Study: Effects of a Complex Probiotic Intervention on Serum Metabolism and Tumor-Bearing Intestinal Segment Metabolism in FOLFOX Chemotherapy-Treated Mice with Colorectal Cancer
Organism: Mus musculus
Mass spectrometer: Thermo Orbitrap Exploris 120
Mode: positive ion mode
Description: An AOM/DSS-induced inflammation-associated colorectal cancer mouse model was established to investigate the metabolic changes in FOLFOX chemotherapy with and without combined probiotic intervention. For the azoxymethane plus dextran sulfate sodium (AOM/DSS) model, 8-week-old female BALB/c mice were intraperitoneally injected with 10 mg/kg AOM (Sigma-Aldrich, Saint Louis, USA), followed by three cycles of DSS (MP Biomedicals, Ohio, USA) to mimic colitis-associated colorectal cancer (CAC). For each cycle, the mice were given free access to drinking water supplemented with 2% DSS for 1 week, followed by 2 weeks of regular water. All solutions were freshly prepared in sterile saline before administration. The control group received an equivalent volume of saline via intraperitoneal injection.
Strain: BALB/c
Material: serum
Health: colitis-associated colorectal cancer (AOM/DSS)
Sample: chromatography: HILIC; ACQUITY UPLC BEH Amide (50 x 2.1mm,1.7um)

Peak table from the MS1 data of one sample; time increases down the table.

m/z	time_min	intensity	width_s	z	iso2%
218.092	2.88	4.4e5	13	-	-
656.046	2.88	4.3e5	4	1	-
770.069	2.88	4.1e5	3	-	-
718.554	2.88	4.1e5	4	1	-
771.068	2.88	3.7e5	3	1	-
710.568	2.88	3.7e5	3	1	-
895.084	2.88	3.5e5	3	-	-
101.071	2.88	3.4e5	10	-	-
896.082	2.88	3.3e5	3	1	109
127.019	2.88	3.0e5	3	-	-
781.061	2.88	2.7e5	3	1	-
1021.095	2.88	2.6e5	3	1	-
236.103	2.88	2.6e5	7	-	-
762.083	2.88	2.3e5	3	-	-
958.588	2.88	2.3e5	3	-	-
150.000	2.88	2.3e5	3	-	-
273.018	2.88	2.3e5	3	-	-
219.076	2.88	2.2e5	5	-	-
234.087	2.88	2.1e5	11	-	-
237.087	2.88	2.0e5	5	-	-
586.056	2.88	2.0e5	3	-	-
835.583	2.88	2.0e5	3	1	-
541.016	2.88	1.9e5	5	-	-
843.568	2.88	1.9e5	3	1	-
709.061	2.88	1.6e5	3	2	-
656.547	2.88	1.5e5	4	-	-
770.567	2.88	1.5e5	3	-	-
594.040	2.88	1.4e5	4	-	-
1039.078	2.88	1.3e5	3	-	-
183.113	2.88	1.3e5	18	-	-
906.076	2.88	1.3e5	3	-	-
781.560	2.88	1.2e5	3	2	-
777.067	2.88	1.1e5	3	-	-
1031.091	2.88	1.0e5	3	-	-
279.093	2.88	8.6e4	4	-	-
143.118	2.89	1.1e6	3	-	-
244.108	2.89	4.7e5	8	-	-
266.075	2.89	4.4e5	4	-	-
699.577	2.89	4.0e5	3	1	-
145.097	2.89	3.2e5	5	-	-
255.134	2.89	3.1e5	3	-	-
249.098	2.89	3.0e5	6	-	-
832.577	2.89	2.9e5	3	-	-
237.123	2.89	2.7e5	3	-	-
833.574	2.89	2.5e5	3	-	-
168.077	2.89	2.3e5	10	-	-
824.593	2.89	2.1e5	3	1	-
957.591	2.89	2.1e5	3	-	-
708.062	2.89	2.0e5	3	-	-
763.082	2.89	2.0e5	3	-	-
1020.093	2.89	2.0e5	3	-	-
700.076	2.89	1.6e5	3	-	-
895.580	2.89	1.5e5	3	-	-
309.166	2.89	1.4e5	11	-	-
833.073	2.89	1.3e5	3	-	-
235.071	2.89	1.3e5	4	-	-
637.570	2.89	1.2e5	3	-	-
170.092	2.89	9.7e4	14	-	-
703.574	2.89	9.2e4	7	-	-
269.057	2.89	9.1e4	3	-	-
157.097	2.90	2.8e6	3	-	-
171.076	2.90	1.4e6	4	1	-
582.547	2.90	1.2e6	4	1	-
645.054	2.90	7.6e5	4	1	-
133.097	2.90	6.1e5	11	-	-
574.559	2.90	4.4e5	4	-	-
583.048	2.90	3.7e5	4	-	-
168.044	2.90	3.4e5	3	-	-
637.070	2.90	3.4e5	3	-	-
575.557	2.90	2.8e5	4	-	-
168.066	2.90	2.5e5	3	-	-
84.044	2.90	1.8e5	11	-	-
144.066	2.90	1.8e5	18	-	-
183.076	2.90	1.6e5	12	-	-
274.165	2.90	1.6e5	3	-	-
266.054	2.90	1.5e5	7	-	-
790.046	2.90	1.5e5	4	-	-
136.062	2.90	1.4e5	18	-	-
726.538	2.90	1.2e5	4	-	-
233.092	2.90	1.0e5	3	-	-
270.010	2.91	2.9e6	3	-	-
398.021	2.91	2.2e6	3	-	-
332.517	2.91	1.4e6	3	-	-
89.035	2.91	1.3e6	15	-	-
180.087	2.91	1.2e6	6	-	-
457.532	2.91	1.2e6	3	1	-
397.021	2.91	1.1e6	3	-	-
396.524	2.91	1.1e6	3	-	-
520.039	2.91	9.7e5	4	1	-
198.097	2.91	7.9e5	5	-	-
579.082	2.91	7.7e5	3	-	-
276.155	2.91	7.6e5	3	-	-
160.097	2.91	6.3e5	5	-	-
122.081	2.91	6.3e5	13	-	-
162.076	2.91	6.0e5	6	-	-
664.030	2.91	5.5e5	5	-	-
298.138	2.91	4.9e5	3	-	-
271.008	2.91	4.8e5	3	-	-
404.510	2.91	4.2e5	3	-	-
346.176	2.91	3.6e5	2	-	-
